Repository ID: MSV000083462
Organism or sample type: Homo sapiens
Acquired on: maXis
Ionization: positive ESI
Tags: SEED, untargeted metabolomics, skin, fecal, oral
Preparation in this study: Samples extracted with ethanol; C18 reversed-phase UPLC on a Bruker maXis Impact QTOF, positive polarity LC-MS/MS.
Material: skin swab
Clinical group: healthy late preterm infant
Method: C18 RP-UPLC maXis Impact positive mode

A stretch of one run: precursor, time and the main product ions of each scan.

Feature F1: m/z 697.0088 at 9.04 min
695.475 | 4; 694.469 | 4; 693.455 | 6; 666.614 | 4; 665.607 | 31; 621.430 | 7; 505.346 | 8; 447.302 | 6; 401.360 | 43; 389.259 | 5; 385.342 | 8; 384.334 | 100; 384.288 | 4; 355.311 | 12; 337.102 | 6; 331.218 | 4; 157.106 | 8; 131.087 | 5; 115.076 | 5

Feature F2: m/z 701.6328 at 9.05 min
699.987 | 65; 699.486 | 100; 698.982 | 22; 698.481 | 28; 667.611 | 4; 666.606 | 14; 665.610 | 26; 402.362 | 13; 401.360 | 40; 385.337 | 23; 384.333 | 78; 356.304 | 3; 355.306 | 8; 175.133 | 4; 117.095 | 4; 105.070 | 4

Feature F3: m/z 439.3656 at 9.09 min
439.366 | 100; 437.353 | 3; 301.220 | 4; 287.244 | 6; 247.209 | 3; 233.196 | 3; 233.159 | 3; 219.145 | 3; 205.163 | 4; 193.160 | 3; 189.171 | 3; 177.130 | 3; 163.116 | 5; 159.118 | 2; 149.096 | 5; 147.118 | 6; 137.135 | 8; 136.123 | 2; 135.083 | 3; 121.104 | 6; 109.102 | 4; 95.087 | 4

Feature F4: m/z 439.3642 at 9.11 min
439.366 | 100; 437.337 | 6; 421.365 | 5; 287.241 | 5; 203.156 | 4; 187.151 | 7; 149.098 | 4; 137.134 | 6; 95.086 | 5

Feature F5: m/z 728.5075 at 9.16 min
728.508 | 100; 726.847 | 3; 726.514 | 9; 726.175 | 23; 725.839 | 33; 725.507 | 23; 563.387 | 2; 505.341 | 1; 447.304 | 1; 389.258 | 1; 365.138 | 1; 244.169 | 1; 233.178 | 1; 215.148 | 1; 186.127 | 1; 175.137 | 2; 157.126 | 1; 117.092 | 3

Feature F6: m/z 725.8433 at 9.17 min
725.843 | 100; 723.595 | 6; 723.408 | 13; 679.462 | 7; 640.415 | 6; 621.438 | 4; 564.399 | 5; 563.391 | 6; 505.345 | 8; 487.335 | 4; 447.302 | 13; 438.303 | 4; 389.258 | 7; 337.116 | 5; 331.221 | 5; 186.122 | 5; 117.092 | 10

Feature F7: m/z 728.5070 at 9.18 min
728.508 | 100; 726.845 | 2; 726.509 | 6; 726.425 | 1; 726.173 | 17; 725.841 | 21; 725.769 | 1; 725.506 | 16; 724.978 | 1; 679.474 | 1; 621.426 | 2; 563.378 | 2; 505.343 | 1; 447.304 | 2; 389.255 | 3; 337.106 | 1; 313.208 | 1; 233.180 | 1; 175.138 | 2; 157.104 | 1; 117.089 | 1; 87.044 | 1

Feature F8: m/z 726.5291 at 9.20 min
724.978 | 36; 724.419 | 44; 723.614 | 68; 723.400 | 99; 679.465 | 57; 621.427 | 74; 583.398 | 35; 563.394 | 85; 563.346 | 33; 505.343 | 81; 496.337 | 34; 447.298 | 79; 438.304 | 40; 409.270 | 44; 389.257 | 100; 337.111 | 74; 233.179 | 45; 215.159 | 31; 186.127 | 38; 175.136 | 78; 157.127 | 39; 117.091 | 63

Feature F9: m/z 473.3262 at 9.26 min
473.327 | 3; 418.264 | 10; 417.262 | 22; 363.192 | 5; 362.202 | 33; 361.200 | 100; 307.109 | 5; 306.142 | 8; 305.135 | 55; 249.071 | 23

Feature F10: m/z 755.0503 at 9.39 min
753.526 | 30; 737.514 | 39; 679.466 | 62; 621.426 | 51; 564.393 | 32; 563.386 | 47; 505.344 | 71; 447.303 | 83; 389.260 | 69; 371.243 | 38; 244.172 | 29; 233.178 | 39; 215.150 | 44; 186.128 | 100; 175.133 | 44; 117.092 | 60; 115.078 | 45

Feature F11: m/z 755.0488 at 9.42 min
753.469 | 30; 751.526 | 42; 737.513 | 42; 621.426 | 61; 564.391 | 55; 563.381 | 46; 505.345 | 84; 447.302 | 100; 445.286 | 54; 389.258 | 74; 337.109 | 35; 331.213 | 32; 313.210 | 27; 186.125 | 64; 175.135 | 52; 157.114 | 44; 117.091 | 72

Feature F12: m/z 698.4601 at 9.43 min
698.458 | 100; 675.445 | 10; 665.610 | 7; 533.342 | 6; 423.373 | 6; 384.336 | 10; 337.113 | 11

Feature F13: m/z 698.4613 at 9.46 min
698.462 | 100; 675.960 | 5; 675.456 | 8; 665.613 | 5; 401.365 | 11; 384.332 | 15; 337.112 | 4; 117.095 | 4

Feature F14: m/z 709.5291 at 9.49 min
707.492 | 10; 679.467 | 10; 621.434 | 11; 563.384 | 9; 505.344 | 7; 447.298 | 9; 366.143 | 23; 365.142 | 100; 365.102 | 7; 338.112 | 5; 337.109 | 11; 233.181 | 15; 186.127 | 8; 175.135 | 23; 166.127 | 12; 157.125 | 12; 157.105 | 6; 137.110 | 9; 117.092 | 26; 115.074 | 10; 108.087 | 22; 87.046 | 8

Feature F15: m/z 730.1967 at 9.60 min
728.480 | 36; 727.983 | 100; 727.479 | 90; 727.168 | 7; 726.502 | 7; 726.177 | 4; 704.972 | 5; 704.491 | 6; 679.463 | 4; 564.381 | 4; 563.375 | 5; 505.336 | 6; 447.295 | 6; 233.177 | 9; 186.130 | 4; 175.134 | 9; 166.129 | 4; 157.124 | 4; 137.106 | 7; 117.093 | 10; 115.079 | 7; 108.087 | 16

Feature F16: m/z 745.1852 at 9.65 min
745.188 | 100; 505.348 | 4; 467.325 | 4; 438.798 | 5; 409.273 | 7; 233.173 | 5; 190.905 | 4

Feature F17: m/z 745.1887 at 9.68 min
745.184 | 100; 737.508 | 4; 467.314 | 5; 447.299 | 4; 380.251 | 5; 175.138 | 6

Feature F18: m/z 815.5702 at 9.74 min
815.568 | 100; 795.547 | 2; 621.432 | 2; 563.383 | 3; 505.346 | 2; 447.296 | 3; 337.110 | 4; 331.205 | 1; 186.126 | 3; 117.093 | 2

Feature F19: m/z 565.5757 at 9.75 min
565.581 | 10; 562.331 | 8; 337.099 | 5; 327.344 | 39; 311.319 | 23; 310.316 | 88; 309.330 | 8; 299.309 | 21; 283.290 | 11; 282.285 | 100; 281.297 | 13

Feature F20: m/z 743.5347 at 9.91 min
679.474 | 64; 664.044 | 52; 554.871 | 56; 505.339 | 58; 496.337 | 69; 481.237 | 56; 467.818 | 55; 467.317 | 66; 438.794 | 72; 438.295 | 100; 313.206 | 58; 261.132 | 44; 232.115 | 60; 186.129 | 78; 175.134 | 58; 174.077 | 47; 117.093 | 76

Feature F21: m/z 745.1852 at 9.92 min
745.186 | 100; 738.527 | 2; 679.465 | 3; 664.052 | 2; 622.428 | 2; 621.417 | 3; 583.404 | 2; 505.342 | 3; 496.335 | 3; 467.817 | 3; 467.314 | 4; 447.305 | 2; 438.295 | 3; 409.272 | 4; 380.245 | 3; 337.103 | 2; 204.093 | 2; 203.098 | 3; 175.135 | 3; 117.090 | 3; 108.086 | 2; 87.045 | 2

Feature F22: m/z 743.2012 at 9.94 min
664.045 | 61; 525.861 | 47; 505.337 | 53; 496.335 | 100; 468.821 | 52; 447.293 | 59; 438.295 | 53; 409.767 | 58; 409.270 | 70; 389.255 | 51; 371.239 | 62; 337.106 | 48; 233.179 | 78; 232.113 | 87; 175.135 | 64; 174.073 | 58; 117.091 | 62; 115.076 | 71

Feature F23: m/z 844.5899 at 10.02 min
844.588 | 100; 795.566 | 1; 737.499 | 2; 679.470 | 3; 621.419 | 1; 563.385 | 2; 447.302 | 1; 389.261 | 2; 337.109 | 4; 186.128 | 3; 175.137 | 3; 157.119 | 2; 117.093 | 2

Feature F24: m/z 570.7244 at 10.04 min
570.721 | 100; 365.145 | 6; 307.106 | 8; 249.067 | 11; 204.092 | 6; 203.093 | 6; 174.074 | 5

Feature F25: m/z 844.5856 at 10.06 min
844.590 | 100; 679.464 | 3; 563.378 | 4; 505.343 | 3; 337.108 | 4; 186.124 | 5

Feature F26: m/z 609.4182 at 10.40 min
609.418 | 100; 447.294 | 2; 409.775 | 1; 409.267 | 1; 389.259 | 1; 380.747 | 1; 380.239 | 1; 331.218 | 1; 307.109 | 1; 233.114 | 2; 232.117 | 2; 203.094 | 1; 174.072 | 1; 155.081 | 1; 117.089 | 1; 99.079 | 2

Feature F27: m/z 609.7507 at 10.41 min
609.752 | 100; 583.891 | 1; 563.383 | 2; 505.334 | 2; 467.314 | 3; 447.296 | 3; 438.286 | 3; 389.257 | 3; 380.756 | 1; 380.244 | 1; 232.120 | 1; 204.098 | 2

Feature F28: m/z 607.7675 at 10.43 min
563.378 | 67; 539.272 | 39; 505.326 | 45; 467.313 | 54; 447.293 | 47; 438.800 | 44; 438.292 | 68; 409.269 | 47; 389.254 | 42; 290.159 | 45; 233.117 | 59; 232.117 | 100; 204.091 | 37; 203.094 | 78; 174.072 | 94; 157.100 | 61; 155.081 | 50; 117.094 | 53

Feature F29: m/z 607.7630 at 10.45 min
605.427 | 53; 563.382 | 37; 505.339 | 50; 503.317 | 34; 467.325 | 46; 445.285 | 33; 389.255 | 49; 372.244 | 37; 262.129 | 32; 261.135 | 59; 249.063 | 38; 233.117 | 45; 232.116 | 100; 204.094 | 35; 203.096 | 76; 174.074 | 86; 155.079 | 57; 117.092 | 39

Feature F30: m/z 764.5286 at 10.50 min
764.529 | 100; 467.306 | 6; 380.249 | 5

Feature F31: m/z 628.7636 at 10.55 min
628.763 | 100; 563.396 | 4

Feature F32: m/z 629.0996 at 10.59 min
629.098 | 100; 621.394 | 3; 505.336 | 4; 447.288 | 3; 438.295 | 2; 286.889 | 2; 268.876 | 2

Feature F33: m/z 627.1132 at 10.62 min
625.042 | 10; 624.385 | 8; 624.038 | 100; 623.040 | 9; 622.025 | 5; 563.390 | 5; 542.022 | 8; 541.020 | 5; 505.339 | 9; 496.322 | 6; 487.323 | 5; 467.814 | 7; 467.305 | 5; 447.292 | 11; 438.288 | 5; 409.271 | 7; 389.252 | 7; 371.244 | 6; 290.155 | 4; 203.093 | 11; 186.126 | 6; 117.092 | 6

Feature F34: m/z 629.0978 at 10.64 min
629.098 | 100; 621.416 | 3; 563.378 | 1; 505.348 | 2; 496.334 | 2; 467.812 | 1; 467.318 | 2; 447.295 | 3; 438.795 | 2; 438.284 | 2; 409.269 | 2; 389.250 | 3; 313.195 | 1; 289.104 | 1; 286.888 | 2; 268.876 | 1; 233.174 | 1; 232.115 | 1; 175.135 | 2; 157.125 | 1; 155.082 | 1; 117.089 | 1

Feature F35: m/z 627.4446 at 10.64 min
625.044 | 21; 624.383 | 13; 624.037 | 100; 621.422 | 15; 564.384 | 8; 563.377 | 13; 542.016 | 13; 525.356 | 11; 505.335 | 11; 496.335 | 13; 447.296 | 24; 438.794 | 10; 409.268 | 18; 389.257 | 17; 381.249 | 9; 380.750 | 10; 380.245 | 14; 261.137 | 10; 232.116 | 17; 203.096 | 8; 174.075 | 12; 155.081 | 21

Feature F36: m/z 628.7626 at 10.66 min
628.764 | 100; 621.424 | 2; 563.387 | 2; 554.377 | 1; 506.331 | 1; 505.340 | 2; 496.325 | 1; 467.820 | 1; 447.296 | 3; 438.295 | 2; 409.270 | 1; 400.268 | 1; 389.258 | 2; 380.249 | 1; 286.885 | 2; 232.117 | 2; 204.095 | 1; 203.097 | 2; 175.133 | 1; 174.070 | 1; 155.078 | 1; 117.092 | 1

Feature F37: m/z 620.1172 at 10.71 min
558.019 | 31; 541.014 | 11; 540.010 | 100; 478.991 | 5; 477.992 | 33; 475.998 | 24; 457.988 | 5; 455.993 | 18; 447.297 | 5; 438.288 | 7; 415.975 | 11; 413.979 | 14; 409.270 | 6; 395.970 | 4; 393.975 | 18; 389.257 | 4; 380.248 | 4; 351.963 | 8; 333.953 | 4; 331.958 | 9; 290.931 | 5; 289.945 | 7

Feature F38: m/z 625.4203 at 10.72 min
623.036 | 26; 622.033 | 100; 558.021 | 5; 540.010 | 12; 477.992 | 4

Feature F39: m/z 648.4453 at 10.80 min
648.445 | 100; 621.424 | 3; 563.377 | 2; 561.370 | 3; 505.348 | 3; 447.303 | 3; 438.292 | 3; 409.776 | 3; 409.269 | 4; 389.251 | 3; 338.111 | 7; 337.107 | 48

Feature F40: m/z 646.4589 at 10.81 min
621.423 | 29; 525.359 | 25; 505.346 | 23; 496.332 | 41; 467.818 | 20; 467.310 | 20; 447.299 | 31; 380.248 | 22; 351.226 | 23; 337.107 | 100; 203.093 | 24

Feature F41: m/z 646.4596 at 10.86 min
621.424 | 52; 563.379 | 49; 505.338 | 34; 496.830 | 24; 496.334 | 31; 467.811 | 30; 447.301 | 73; 438.788 | 25; 438.298 | 26; 389.255 | 75; 380.252 | 54; 357.207 | 27; 342.221 | 34; 337.108 | 100; 331.213 | 34; 313.198 | 32; 249.065 | 36; 232.116 | 33; 215.146 | 35; 203.094 | 22; 175.135 | 34; 99.079 | 28

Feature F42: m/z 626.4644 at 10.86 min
624.037 | 20; 623.379 | 6; 623.035 | 100; 622.033 | 4; 559.024 | 4; 541.015 | 10; 478.994 | 4; 175.133 | 4

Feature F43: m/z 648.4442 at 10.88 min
648.445 | 100; 622.423 | 1; 621.416 | 2; 564.386 | 1; 563.380 | 1; 554.876 | 1; 525.354 | 1; 505.338 | 2; 467.813 | 1; 467.313 | 2; 447.298 | 2; 438.296 | 1; 409.272 | 2; 389.254 | 3; 380.755 | 1; 351.231 | 2; 337.107 | 12; 331.214 | 1; 313.200 | 1; 232.115 | 1; 175.135 | 1; 117.093 | 2

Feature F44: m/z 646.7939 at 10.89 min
621.420 | 19; 563.379 | 20; 506.337 | 11; 505.337 | 31; 496.835 | 11; 496.336 | 23; 467.317 | 16; 448.294 | 10; 447.294 | 32; 438.788 | 15; 438.290 | 27; 409.272 | 28; 389.250 | 27; 380.250 | 16; 337.109 | 100; 313.205 | 15; 232.110 | 20; 204.094 | 12; 186.127 | 21; 175.132 | 13; 175.073 | 12; 174.076 | 11

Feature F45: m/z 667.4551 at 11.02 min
667.455 | 100; 525.848 | 4; 467.311 | 5

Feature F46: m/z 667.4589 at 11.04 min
667.458 | 100; 563.374 | 6; 525.355 | 3

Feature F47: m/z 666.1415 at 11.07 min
663.465 | 78; 621.426 | 68; 563.374 | 76; 554.373 | 40; 525.356 | 54; 505.348 | 48; 467.308 | 38; 447.296 | 59; 438.792 | 37; 438.293 | 100; 409.268 | 31; 389.256 | 42; 380.747 | 38; 380.246 | 43; 371.256 | 36; 175.130 | 32; 117.091 | 47

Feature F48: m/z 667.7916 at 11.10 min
667.792 | 100; 621.421 | 3; 563.385 | 4; 506.342 | 2; 505.335 | 3; 496.334 | 3; 495.321 | 1; 467.313 | 4; 447.296 | 3; 438.792 | 2; 438.293 | 4; 409.776 | 1; 409.273 | 3; 389.245 | 2; 380.253 | 3; 342.710 | 2; 331.211 | 2; 322.207 | 2; 186.124 | 1; 175.130 | 1; 157.105 | 1; 117.090 | 2

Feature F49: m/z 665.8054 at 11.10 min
663.467 | 48; 622.425 | 28; 621.420 | 61; 563.389 | 69; 554.378 | 51; 505.339 | 48; 496.829 | 37; 496.328 | 100; 467.805 | 27; 467.313 | 72; 447.298 | 74; 438.793 | 28; 438.293 | 68; 409.774 | 32; 409.266 | 58; 389.251 | 53; 331.212 | 51; 273.189 | 27; 255.161 | 29; 244.167 | 28; 117.090 | 29; 99.081 | 29

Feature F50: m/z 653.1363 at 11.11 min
621.432 | 4; 563.383 | 4; 505.343 | 4; 447.292 | 6; 389.249 | 7; 338.106 | 12; 337.105 | 100; 291.216 | 4; 233.179 | 5; 175.133 | 6; 166.130 | 5; 157.112 | 4; 137.109 | 9; 117.092 | 8; 115.077 | 4; 108.085 | 16; 87.044 | 5

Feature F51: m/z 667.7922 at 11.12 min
667.791 | 100; 622.429 | 1; 621.419 | 3; 583.397 | 1; 563.379 | 2; 554.380 | 1; 506.341 | 1; 505.337 | 4; 496.335 | 2; 467.808 | 2; 467.316 | 2; 447.290 | 3; 438.802 | 1; 438.292 | 3; 409.265 | 2; 389.257 | 3; 380.256 | 1; 371.243 | 2; 313.203 | 1; 157.122 | 1; 157.106 | 1; 117.091 | 2

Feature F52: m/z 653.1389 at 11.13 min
621.426 | 4; 563.385 | 5; 505.340 | 10; 447.299 | 9; 389.254 | 3; 371.241 | 4; 338.110 | 17; 337.107 | 100; 233.176 | 4; 195.153 | 5; 186.123 | 5; 175.133 | 5; 166.129 | 6; 157.123 | 9; 137.107 | 5; 117.090 | 8; 115.078 | 7; 108.086 | 12; 99.081 | 4; 87.043 | 8

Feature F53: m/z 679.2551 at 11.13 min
677.415 | 12; 367.154 | 7; 366.142 | 25; 365.139 | 100; 338.112 | 19; 337.108 | 71; 288.882 | 7; 270.873 | 6

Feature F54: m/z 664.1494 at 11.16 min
621.428 | 88; 563.381 | 59; 554.379 | 39; 525.854 | 40; 525.348 | 54; 505.336 | 95; 496.837 | 45; 496.335 | 56; 468.318 | 34; 467.810 | 50; 467.312 | 80; 447.297 | 100; 438.790 | 85; 438.293 | 93; 409.770 | 47; 409.266 | 100; 389.253 | 96; 380.747 | 47; 380.251 | 51; 371.244 | 46; 351.232 | 40; 117.091 | 51

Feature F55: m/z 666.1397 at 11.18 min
663.468 | 34; 621.426 | 65; 564.384 | 39; 563.376 | 74; 525.855 | 35; 525.351 | 51; 506.344 | 31; 505.336 | 100; 496.332 | 37; 467.817 | 49; 467.309 | 54; 447.298 | 72; 438.290 | 99; 409.770 | 38; 409.271 | 67; 389.255 | 91; 380.246 | 45; 371.245 | 37; 351.231 | 48; 331.211 | 31; 186.126 | 36; 117.090 | 58

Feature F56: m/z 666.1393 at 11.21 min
621.419 | 71; 554.371 | 39; 525.356 | 36; 505.339 | 100; 496.839 | 32; 496.327 | 43; 467.810 | 33; 467.316 | 76; 447.299 | 70; 438.793 | 33; 438.294 | 89; 409.770 | 32; 409.270 | 68; 389.258 | 59; 380.751 | 35; 380.254 | 54; 351.227 | 31; 331.212 | 34; 233.178 | 35; 175.135 | 45; 157.122 | 49; 117.090 | 32

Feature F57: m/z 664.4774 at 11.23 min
621.420 | 75; 583.401 | 38; 563.379 | 55; 525.850 | 35; 525.354 | 52; 505.335 | 64; 496.332 | 63; 467.816 | 58; 467.308 | 68; 447.294 | 92; 438.795 | 49; 438.292 | 93; 409.774 | 75; 409.269 | 100; 389.255 | 84; 380.249 | 49; 371.243 | 54; 351.227 | 46; 331.215 | 42; 232.115 | 37; 186.126 | 30; 117.091 | 58

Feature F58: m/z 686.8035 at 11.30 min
686.806 | 100; 679.459 | 4; 561.364 | 4; 525.355 | 4; 496.339 | 5; 409.270 | 4; 351.228 | 5; 337.111 | 9

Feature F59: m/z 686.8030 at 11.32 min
686.803 | 100; 679.461 | 3; 621.419 | 5; 545.357 | 3; 505.343 | 3; 496.342 | 3; 467.309 | 4; 438.798 | 5; 409.274 | 7; 371.248 | 3; 337.104 | 7; 273.192 | 3; 232.114 | 3; 186.125 | 4; 157.105 | 4

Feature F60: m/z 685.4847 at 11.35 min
679.464 | 47; 622.417 | 33; 621.423 | 80; 563.386 | 51; 545.372 | 35; 525.355 | 38; 505.339 | 46; 496.839 | 56; 467.812 | 64; 467.310 | 49; 448.290 | 38; 447.299 | 100; 438.293 | 83; 409.273 | 96; 389.251 | 79; 380.250 | 41; 337.111 | 57; 313.204 | 35; 175.133 | 35

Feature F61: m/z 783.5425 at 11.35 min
783.545 | 100; 737.503 | 7; 641.941 | 9; 496.332 | 17; 438.289 | 12; 409.273 | 14; 380.250 | 8

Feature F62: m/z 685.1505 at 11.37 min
679.467 | 43; 622.435 | 34; 621.422 | 54; 563.375 | 53; 525.355 | 29; 505.335 | 34; 503.323 | 23; 496.331 | 53; 467.307 | 50; 447.297 | 50; 438.798 | 29; 438.291 | 74; 409.770 | 32; 409.268 | 100; 389.261 | 44; 380.251 | 42; 351.227 | 31; 331.211 | 28; 261.139 | 22; 215.143 | 24; 186.128 | 23; 117.090 | 35

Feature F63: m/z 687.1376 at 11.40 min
687.140 | 100; 679.457 | 3; 621.422 | 3; 563.381 | 2; 554.374 | 2; 525.356 | 2; 505.335 | 3; 496.337 | 2; 467.814 | 3; 467.311 | 3; 447.298 | 4; 438.787 | 2; 438.292 | 4; 409.277 | 3; 389.253 | 2; 380.749 | 2; 380.247 | 3; 337.102 | 2; 313.200 | 2; 233.177 | 2; 175.137 | 2; 117.090 | 2
